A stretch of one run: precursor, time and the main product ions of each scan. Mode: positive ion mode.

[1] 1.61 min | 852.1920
>30%:
229.155,231.170
10-30%:
86.096,230.159,622.030
<10%:
87.099,232.175,623.026

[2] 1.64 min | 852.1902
>30%:
229.155,231.172
10-30%:
86.096,230.157,622.028
<10%:
232.173,279.134

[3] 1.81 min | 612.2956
>30%:
187.108,357.176,454.225,455.243
10-30%:
155.080,157.102,171.144,183.079,188.115,197.099,230.211,268.126,286.131,328.073,339.165,409.197,426.197,456.237,508.172,511.259,556.192,570.983

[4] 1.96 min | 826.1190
>30%:
188.071,622.029
10-30%:
205.097,623.031
<10%:
189.072,206.102,624.032

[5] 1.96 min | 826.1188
>30%:
622.029
10-30%:
188.070,205.099,623.032
<10%:
146.060,189.075,206.100

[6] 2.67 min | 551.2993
>30%:
200.139,229.154,326.207
10-30%:
228.135,327.211,437.737
<10%:
86.098,120.081,126.056,141.101,155.118,183.112,183.148,201.142,215.139,222.122,230.157,325.188,328.211,389.207,389.713,438.237

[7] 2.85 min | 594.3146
>30%:
245.115
10-30%:
129.102,215.136,246.117,314.182,342.186,455.269,583.319,584.321
<10%:
86.096,183.150,195.114,229.167,279.175,307.170,308.160,325.176,343.185,355.161,427.265,472.298,594.323

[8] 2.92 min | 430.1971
>30%:
380.665,381.164,430.195
10-30%:
310.160,316.142,381.663,407.197,423.192
<10%:
84.082,86.096,120.082,199.182,260.137,296.168,301.151,317.130,330.141,365.671,383.187,398.694,407.697,425.195

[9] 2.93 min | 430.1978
>30%:
380.665,381.165,430.197
10-30%:
270.135,310.159,316.139,381.663
<10%:
98.060,209.130,278.150,287.158,310.662,330.137,342.108,365.667,366.177,372.160,380.184,382.180,408.200,423.192,428.244

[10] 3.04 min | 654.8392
>30%:
360.189
10-30%:
110.071,153.104,209.135,230.113,279.171,369.182,461.384,476.213,584.708,627.821
<10%:
171.115,182.114,212.984,234.132,451.259,475.248,514.608,522.949,545.190,606.793,628.326

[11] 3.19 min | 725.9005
>30%:
245.114,624.367
10-30%:
86.095,244.154,395.263,397.251,455.268,457.278,486.266,499.903,583.324,584.321,606.374,625.381
<10%:
80.949,147.081,167.122,170.101,399.255,414.681,501.869,606.110

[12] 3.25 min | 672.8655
>30%:
473.276,474.276
10-30%:
86.097,245.115,263.137,313.724,360.192,376.228,475.284
<10%:
136.083,201.085,230.156,298.201,327.233,376.179,487.201,491.717,498.179,511.352,589.689,615.920,668.330

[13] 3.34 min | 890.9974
>30%:
360.193
10-30%:
140.073,204.086,267.111,626.329,760.379,888.982
<10%:
190.093,271.059,275.088,302.176,312.165,468.281,484.255,590.794,614.717,702.390,703.392,711.614,780.877,886.866,887.411

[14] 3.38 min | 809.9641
>30%:
360.191
10-30%:
263.138,361.199
<10%:
140.077,147.051,200.139,215.137,264.141,308.201,333.064,358.141,445.776,446.265,459.257,536.227,554.355,592.966,622.030,638.350,644.006,675.286,807.208

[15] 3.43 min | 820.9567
>30%:
360.192,707.393,707.892,708.392
10-30%:
200.140,228.135,263.139,361.192
<10%:
86.095,126.054,205.129,213.123,242.124,245.122,308.197,325.189,459.258,528.816,666.776,748.393,776.415,820.956

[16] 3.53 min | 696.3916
>30%:
200.140,245.114,583.321
10-30%:
84.043,120.082,155.120,342.182,584.334
<10%:
86.096,101.072,229.134,242.153,314.201,355.162,359.201,427.273,455.267,456.268,467.281,472.289,634.361,638.346

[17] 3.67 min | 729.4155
>30%:
200.139,227.101,344.184
10-30%:
199.106,201.112,228.137,230.128,326.189,345.186,356.167,405.213,427.282,455.266,467.275,517.313,523.269,551.352,571.376,583.333,638.356,695.986,725.410

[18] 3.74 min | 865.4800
>30%:
360.191
10-30%:
263.142,361.192,638.351
<10%:
86.100,126.055,159.075,248.143,311.185,344.183,386.194,409.236,418.234,472.235,473.290,595.810,604.821,607.383,663.124,706.322,747.407,811.436

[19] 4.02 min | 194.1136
>30%:
107.048,135.044
10-30%:
154.941
<10%:
98.060,109.075,111.937,117.967,120.080,136.089,143.952,160.902,163.064,164.984,174.103,178.089,192.101

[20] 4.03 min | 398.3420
>30%:
398.341
10-30%:
98.098,115.960,206.943,208.035,233.051,246.921,254.952,305.963,343.037,392.913
<10%:
135.001,222.958,229.010,250.953,263.901,283.087,313.953,315.198,332.918,334.861,354.018

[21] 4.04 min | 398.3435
>30%:
398.347
10-30%:
98.094
<10%:
84.958,109.076,144.997,185.070,187.973,193.089,194.892,214.016,231.148,259.938,290.881,309.945,317.878,318.901,336.064,345.831,386.147,390.023,395.687,396.292

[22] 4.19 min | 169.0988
>30%:
84.960
10-30%:
85.964,146.987
<10%:
89.909,112.991,119.029,145.016,169.099

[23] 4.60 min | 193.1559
>30%:
107.049,135.044,136.049
10-30%:
95.051,168.992
<10%:
77.038,84.959,97.077,118.927,133.009,163.093,175.123

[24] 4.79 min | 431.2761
>30%:
84.959,90.975,166.919,167.066,198.940,204.928,222.932,224.937,225.052,226.947,265.948,277.878,287.033,301.900,308.887,317.980,336.896,348.003,349.045,362.858,404.087,429.262

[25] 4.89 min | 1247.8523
>30%:
431.277,839.564
10-30%:
432.281,840.568
<10%:
355.265,373.274,433.282,449.287,632.414,632.915,817.583,841.570,855.531

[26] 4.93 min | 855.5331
>30%:
465.251,855.530
10-30%:
431.275,447.244,453.262
<10%:
279.120,298.172,373.275,429.233,432.282,447.414,448.258,449.251,466.263,483.263,521.258,620.845,626.365,642.372,651.387,651.894,652.374

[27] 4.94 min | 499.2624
>30%:
453.258
10-30%:
454.264,471.260
<10%:
92.057,145.101,224.122,227.137,235.111,311.032,336.148,355.254,402.208,410.702,417.240,428.221,432.271,436.252,444.249,447.239,451.247,456.760,472.269

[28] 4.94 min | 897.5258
>30%:
489.236,491.237
10-30%:
490.240
<10%:
263.064,281.165,377.247,431.275,432.271,437.260,449.295,453.256,492.234,543.238,651.388,651.886,657.152,695.341,812.108,855.205,857.530,864.572,877.324

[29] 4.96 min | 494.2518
>30%:
447.243,453.257,465.253
10-30%:
393.212,411.226,429.232,430.238,431.220,431.289,448.248,456.244,466.259,483.266
<10%:
287.100,394.201,412.221,420.722,428.063,439.262,447.293,456.738,471.273

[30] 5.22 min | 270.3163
>30%:
186.221,270.319
10-30%:
160.923,184.206
<10%:
88.078,97.006,103.133,118.990,124.916,134.015,152.985,155.080,159.940,163.115,172.947,186.122,208.896,211.042,215.031,230.940,245.072,254.268

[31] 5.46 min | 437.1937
>30%:
437.198
10-30%:
194.931,303.122
<10%:
127.074,128.951,137.000,156.928,177.010,229.081,232.908,288.905,294.810,294.902,304.110,305.129,330.841,351.016,362.034,384.861,389.908,402.031

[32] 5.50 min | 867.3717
>30%:
453.167
10-30%:
454.169,455.173
<10%:
90.977,158.954,180.997,226.956,227.222,232.133,256.851,270.979,283.160,374.867,404.856,417.854,437.185,453.376,456.984,557.723,619.223,657.884,777.539

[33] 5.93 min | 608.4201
>30%:
357.280
10-30%:
358.281,431.246,449.258,467.268
<10%:
161.133,215.179,221.154,229.194,243.204,321.259,339.268,359.282,394.261,403.274,403.767,412.277,412.780,432.250,450.258,468.268,608.425

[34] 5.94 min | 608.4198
>30%:
357.279
10-30%:
358.283,431.248,449.257,467.268
<10%:
135.118,161.135,195.137,221.152,247.171,275.203,321.257,339.273,359.283,394.267,403.270,412.273,413.232,432.250,450.262,468.271,608.419

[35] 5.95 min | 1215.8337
>30%:
823.540,824.544
10-30%:
437.265,825.545,829.556
<10%:
431.253,826.544,827.541,830.560

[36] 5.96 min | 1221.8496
>30%:
437.265,829.559,830.559
10-30%:
438.268,824.544,825.544,831.566
<10%:
439.271,455.277,823.546,826.547,827.540,828.542,832.562

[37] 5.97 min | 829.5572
>30%:
437.264
10-30%:
415.285,437.192,438.267
<10%:
357.280,358.283,416.285,438.200,439.198,439.232,439.261,455.279,456.277,757.511,758.526,826.552,829.555

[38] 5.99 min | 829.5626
>30%:
437.265,438.266
10-30%:
415.277,437.194
<10%:
357.274,402.169,410.851,435.245,436.296,438.203,439.273,440.269,450.264,455.277,527.711,600.368,745.821,757.524,758.552,825.556,827.536,829.553

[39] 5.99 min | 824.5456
>30%:
431.250,437.265,449.259,467.270,824.537
10-30%:
415.282,432.246,437.195,450.269,593.879
<10%:
128.026,373.922,438.265,452.760,471.238,487.296,573.254,600.394,609.395,618.896,627.911,628.411

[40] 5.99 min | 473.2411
>30%:
415.285,431.245
10-30%:
80.947,82.946,413.239,432.247,437.270,438.260,449.241
<10%:
148.920,158.022,167.104,200.955,363.189,387.178,416.171,416.279,417.249,426.157,431.201,433.271,445.746

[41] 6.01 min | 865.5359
>30%:
437.267,473.243
10-30%:
437.196,467.277,473.192,474.237,475.233,476.244,631.180,683.188
<10%:
158.963,441.309,450.263,475.080,510.826,529.265,691.016,702.343,705.157,801.287,827.213,861.461

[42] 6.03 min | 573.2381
>30%:
437.264
10-30%:
107.080,145.106,322.950,431.240,438.265,449.258,450.256,479.229,509.200,529.211
<10%:
183.103,234.942,237.109,263.093,415.279,478.257,496.899,530.200,548.088,549.200,552.230

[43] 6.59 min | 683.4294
>30%:
683.432
10-30%:
549.265
<10%:
80.952,128.954,140.082,192.922,204.964,216.916,226.952,294.934,309.857,345.247,347.182,352.804,432.876,608.338,615.179,641.264,651.385,680.440,681.398,681.471

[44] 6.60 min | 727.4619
>30%:
727.459
10-30%:
286.889,320.862,336.923,352.903,358.843,524.833
<10%:
184.074,252.871,292.899,294.870,344.893,362.920,368.876,408.201,414.774,423.177,478.760,479.848,497.154,528.217,666.884

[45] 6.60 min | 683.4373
>30%:
683.430
10-30%:
184.892,295.089,371.107
<10%:
158.960,197.985,200.952,284.265,285.811,286.009,315.191,345.000,346.254,349.199,457.035,462.902,478.855,479.103,539.255,547.292,593.357,621.279

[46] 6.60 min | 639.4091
>30%:
639.409
10-30%:
376.946
<10%:
90.976,197.128,200.957,206.080,218.076,221.111,229.105,252.882,254.872,302.858,360.319,361.004,419.239,437.266,465.254,514.454,573.264,596.313,637.099,637.376

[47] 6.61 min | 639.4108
>30%:
639.407
10-30%:
200.953
<10%:
90.977,158.964,216.924,227.875,236.171,254.903,295.855,298.896,305.211,363.868,371.172,377.168,430.199,437.190,437.259,513.264,553.312,581.288,605.122,636.423

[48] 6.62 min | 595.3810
>30%:
595.383
10-30%:
252.875,253.880
<10%:
91.058,91.980,190.924,195.106,253.182,258.912,262.874,271.149,296.256,311.297,312.301,343.136,346.784,352.924,353.235,484.731,546.429,592.411,593.458

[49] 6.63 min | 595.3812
>30%:
595.383
10-30%:
184.888,200.954,252.874,592.550
<10%:
185.793,191.022,199.047,232.913,284.928,286.856,306.951,311.299,320.855,355.081,390.261,393.239,402.228,469.204,531.384,557.054,593.336

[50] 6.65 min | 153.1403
>30%:
153.138
10-30%:
98.086,125.116
<10%:
96.081,110.058,111.095,123.097,126.110,135.035,135.092

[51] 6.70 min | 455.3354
>30%:
184.891,455.333
10-30%:
148.923,252.874,323.255,439.312
<10%:
85.098,128.959,175.131,183.216,195.071,235.052,237.044,241.212,285.906,307.219,321.245,335.138,368.224,387.112,401.223,431.177

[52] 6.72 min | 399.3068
>30%:
399.309
10-30%:
128.954,129.957,311.301
<10%:
176.992,222.102,243.105,252.887,283.259,303.118,315.165,357.222,397.194

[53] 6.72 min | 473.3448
>30%:
200.948,473.348
10-30%:
174.974,284.855
<10%:
93.066,176.977,191.143,213.011,226.952,243.193,249.972,253.867,271.956,289.086,305.247,355.082,427.262

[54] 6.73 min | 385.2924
>30%:
385.295
10-30%:
184.888
<10%:
80.949,111.050,147.122,182.893,239.151,259.060,297.277,299.061,313.266,315.196,317.213,366.165,366.958,383.177

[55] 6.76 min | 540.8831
>30%:
200.952
10-30%:
166.114,256.269,283.267,284.292
<10%:
82.946,88.082,111.116,128.955,156.984,202.954,209.126,257.269,269.859,285.300,294.858,299.056,310.834,311.295,327.819,381.255,519.327

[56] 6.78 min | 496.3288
>30%:
90.977,158.965,226.952,496.328
10-30%:
121.027,227.881,294.938,295.150,361.176,429.209,433.269,449.263
<10%:
123.041,131.083,162.907,171.115,250.145,347.308,347.796,393.296,438.192,453.256

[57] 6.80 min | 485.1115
>30%:
125.024,216.099,228.233,278.060,284.271,284.804,421.078,437.267,467.239,485.108
10-30%:
137.021,179.105,184.979,209.945,284.017,410.204,427.318,438.250,447.838,483.369

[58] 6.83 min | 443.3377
>30%:
443.336
10-30%:
128.952,131.085,373.167
<10%:
185.893,262.872,267.121,368.009,373.221,440.291,441.187,441.315

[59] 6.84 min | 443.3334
>30%:
443.332
10-30%:
401.196
<10%:
90.973,143.123,147.002,165.017,166.161,186.889,198.996,217.086,240.227,255.123,372.256,377.242,399.235,407.338,441.366

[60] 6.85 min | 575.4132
>30%:
575.408
10-30%:
159.970,307.729
<10%:
90.974,184.895,193.087,200.954,226.946,268.272,322.911,324.148,346.793,365.185,371.250,373.233,437.188,446.277,508.195,519.356,546.901,556.441,573.337

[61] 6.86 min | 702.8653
>30%:
158.967,226.950
10-30%:
90.976,200.951,294.864,294.940,362.865,362.922,608.881,700.500
<10%:
197.032,226.877,326.913,363.926,364.282,404.053,418.314,427.250,435.172,463.308,519.321,653.376

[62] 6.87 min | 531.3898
>30%:
531.383
10-30%:
104.069,515.375
<10%:
91.981,129.986,155.034,158.966,159.963,182.964,184.886,232.956,242.915,250.170,256.982,257.002,285.272,311.299,331.181,346.789,427.311,460.167,529.406

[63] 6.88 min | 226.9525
>30%:
90.976
10-30%:
95.084,125.108
<10%:
79.056,97.940,107.063,125.074,129.066,147.089,148.094,158.965,167.064,198.114

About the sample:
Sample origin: Prevotella oris
Mass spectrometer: maXis
Sample: material: bacterial culture; method: polar C18 reverse phase, positive ESI, maXis Q-ToF; extract: methanol; medium: reinforced clostridial medium with bile salts; strain: Prevotella oris F0302; time: 72 h anaerobic incubation
Project: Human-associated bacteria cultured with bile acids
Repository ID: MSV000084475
